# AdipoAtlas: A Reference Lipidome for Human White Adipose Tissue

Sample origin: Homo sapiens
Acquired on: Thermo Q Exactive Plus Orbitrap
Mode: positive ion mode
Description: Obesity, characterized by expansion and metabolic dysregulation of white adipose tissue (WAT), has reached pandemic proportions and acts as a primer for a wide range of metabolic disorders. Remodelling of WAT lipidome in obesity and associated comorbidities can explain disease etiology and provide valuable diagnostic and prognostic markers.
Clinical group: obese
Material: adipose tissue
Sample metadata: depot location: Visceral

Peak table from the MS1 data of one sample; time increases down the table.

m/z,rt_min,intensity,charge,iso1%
772.525,3.86,9.2e5,1,57
790.505,3.86,4.6e5,1,52
788.489,3.86,4.5e5,1,58
762.544,3.86,4.2e5,1,42
770.525,3.86,4.0e5,2,88
764.559,3.86,3.9e5,1,45
781.462,3.86,3.2e5,-,-
766.574,3.86,3.2e5,1,75
396.258,3.86,2.7e5,-,-
202.994,3.87,2.3e6,-,-
221.170,3.87,1.7e6,2,28
367.208,3.87,1.2e6,1,20
769.516,3.87,2.8e5,2,95
242.284,3.87,2.2e5,-,-
770.509,3.87,2.0e5,1,56
230.248,3.89,1.1e6,1,13
781.594,3.89,8.1e5,1,25
190.144,3.89,2.6e5,-,-
395.757,3.89,4.9e5,-,-
740.549,3.89,4.2e5,-,-
757.515,3.89,4.2e5,2,92
214.095,3.90,4.0e5,-,-
756.508,3.90,3.2e5,2,103
212.074,3.91,1.4e6,-,-
530.288,3.91,2.8e5,-,-
153.114,3.92,7.8e5,-,-
762.473,3.92,6.1e5,-,-
703.471,3.92,2.9e5,-,-
151.098,3.93,7.5e5,-,-
165.114,3.93,5.0e5,-,-
214.085,3.93,4.3e5,-,-
190.109,3.93,3.2e5,-,-
256.264,3.93,2.6e5,-,-
194.140,3.93,2.5e5,-,-
746.509,3.95,1.9e6,1,37
381.741,3.95,4.9e5,2,41
667.944,3.95,4.6e5,-,-
736.528,3.95,3.8e5,1,47
743.501,3.95,3.7e5,2,66
524.380,3.95,3.4e5,-,-
763.477,3.95,3.2e5,-,-
502.293,3.95,2.5e5,-,-
484.282,3.95,2.4e5,-,-
792.554,3.95,1.2e6,1,49
199.006,3.95,2.8e5,-,-
710.512,3.95,2.0e5,-,-
771.561,3.96,2.4e5,-,-
256.275,3.97,3.2e5,-,-
764.522,4.00,1.6e6,1,42
794.570,4.00,1.0e6,1,47
780.459,4.00,9.4e5,-,-
796.586,4.00,8.3e5,-,-
790.537,4.00,8.2e5,1,47
756.592,4.00,4.0e5,1,65
198.997,4.00,2.7e5,-,-
806.500,4.00,2.2e5,-,-
788.521,4.00,2.0e5,1,44
151.098,4.01,1.2e6,-,-
165.114,4.01,7.6e5,-,-
178.109,4.01,5.5e5,-,-
403.754,4.01,2.2e5,2,65
214.095,4.02,4.0e5,-,-
742.527,4.02,3.3e5,-,-
205.086,4.02,1.9e5,-,-
158.978,4.02,1.0e6,-,-
272.258,4.02,6.4e5,1,19
214.085,4.02,4.8e5,-,-
797.589,4.02,3.8e5,-,-
754.539,4.02,2.8e5,1,48
740.559,4.02,2.5e5,-,-
762.504,4.03,2.1e5,1,54
782.606,4.03,1.9e5,-,-
202.217,4.04,3.5e5,-,-
321.290,4.04,3.2e5,-,-
368.425,4.05,2.2e6,1,24
667.443,4.05,5.3e5,-,-
228.244,4.05,3.6e5,-,-
202.994,4.06,2.1e6,-,-
209.201,4.06,1.7e6,-,-
754.575,4.06,1.5e6,1,53
158.154,4.06,1.1e6,-,-
696.438,4.06,1.1e6,1,34
496.348,4.06,9.8e5,1,23
738.507,4.06,4.5e5,1,49
654.430,4.06,4.1e5,-,-
349.224,4.06,4.1e5,-,-
714.543,4.07,1.4e6,1,44
698.512,4.07,9.0e5,1,48
716.559,4.08,8.2e5,1,47
771.574,4.08,5.9e5,-,-
401.724,4.08,3.8e5,-,-
176.093,4.08,3.5e5,-,-
355.220,4.08,3.0e5,-,-
167.093,4.08,2.8e5,-,-
359.713,4.08,2.8e5,-,-
738.473,4.08,2.8e5,-,-
161.082,4.08,2.6e5,-,-
501.304,4.08,2.2e5,-,-
153.114,4.08,1.5e6,-,-
155.129,4.08,3.3e5,-,-
151.098,4.09,1.4e6,-,-
165.114,4.09,8.4e5,-,-
192.124,4.09,6.3e5,-,-
178.109,4.09,5.9e5,-,-
167.129,4.09,5.9e5,-,-
190.109,4.09,4.7e5,-,-
180.124,4.09,4.6e5,-,-
194.140,4.09,4.5e5,-,-
179.129,4.09,3.5e5,-,-
204.124,4.09,3.3e5,-,-
369.741,4.09,3.2e5,2,34
177.114,4.09,2.6e5,-,-
219.135,4.09,2.5e5,-,-
169.108,4.09,2.4e5,-,-
217.120,4.09,2.4e5,-,-
208.156,4.09,2.3e5,-,-
239.212,4.10,9.5e5,1,21
158.978,4.10,8.2e5,-,-
316.212,4.10,6.5e5,1,28
340.394,4.10,4.4e5,-,-
383.757,4.10,2.3e5,-,-
770.570,4.11,1.0e6,-,-
306.279,4.11,9.8e5,1,21
772.587,4.11,3.8e5,1,57
758.607,4.11,2.8e5,-,-
193.071,4.11,2.5e5,-,-
309.326,4.11,2.3e5,-,-
688.528,4.12,3.4e5,-,-
210.097,4.13,4.4e5,-,-
674.512,4.14,2.0e6,-,-
250.180,4.14,2.3e5,-,-
364.259,4.15,3.3e5,-,-
730.540,4.15,2.3e5,-,-
312.362,4.16,1.3e6,1,21
675.515,4.16,7.6e5,-,-
201.005,4.16,2.1e5,-,-
215.053,4.16,2.0e5,-,-
219.018,4.17,4.2e5,-,-
183.102,4.17,1.9e5,-,-
344.212,4.18,3.9e5,-,-
153.114,4.19,9.0e5,-,-
732.555,4.19,2.9e5,1,49
369.384,4.20,8.0e5,1,22
609.902,4.20,2.1e5,-,-
619.755,4.20,1.9e5,-,-
676.529,4.21,4.5e5,1,50
392.762,4.21,2.3e5,-,-
703.973,4.21,2.2e5,2,45
715.511,4.21,1.9e5,-,-
336.290,4.21,1.9e6,1,23
201.072,4.21,1.4e6,-,-
214.084,4.21,5.1e5,-,-
711.566,4.23,1.6e6,1,36
158.154,4.23,1.1e6,-,-
714.507,4.23,5.0e5,-,-
199.006,4.23,3.1e5,-,-
270.316,4.23,2.2e5,-,-
174.185,4.24,3.6e5,-,-
212.074,4.25,1.6e6,-,-
158.978,4.25,9.2e5,-,-
214.085,4.25,4.0e5,-,-
214.095,4.25,3.5e5,-,-
282.155,4.26,1.0e6,1,12
704.560,4.26,3.2e5,1,64
391.754,4.26,2.5e5,-,-
690.507,4.27,1.5e6,1,35
378.746,4.27,2.1e5,-,-
163.098,4.27,6.0e5,-,-
214.095,4.27,4.4e5,-,-
201.002,4.27,2.7e5,-,-
179.093,4.27,2.5e5,-,-
161.082,4.27,2.3e5,-,-
265.128,4.27,2.2e5,-,-
324.171,4.27,2.2e5,-,-
690.459,4.27,2.2e5,-,-
216.196,4.27,2.0e5,-,-
620.089,4.27,1.9e5,-,-
160.970,4.28,4.6e5,-,-
287.110,4.28,4.5e5,-,-
163.967,4.28,2.7e5,-,-
201.072,4.29,1.4e6,-,-
692.524,4.29,3.3e5,1,43
153.114,4.30,1.2e6,-,-
167.129,4.30,4.5e5,-,-
194.140,4.30,3.2e5,-,-
180.125,4.30,2.4e5,-,-
177.114,4.30,2.3e5,-,-
155.129,4.30,2.0e5,-,-
151.098,4.31,1.1e6,-,-
165.114,4.31,7.1e5,-,-
178.109,4.31,4.7e5,-,-
192.125,4.31,4.0e5,-,-
190.109,4.31,3.9e5,-,-
176.093,4.31,2.7e5,-,-
365.244,4.32,6.0e5,-,-
245.096,4.32,2.1e5,-,-
158.978,4.33,9.8e5,-,-
256.300,4.33,2.4e5,-,-
471.266,4.33,6.3e5,1,19
824.485,4.34,3.6e5,-,-
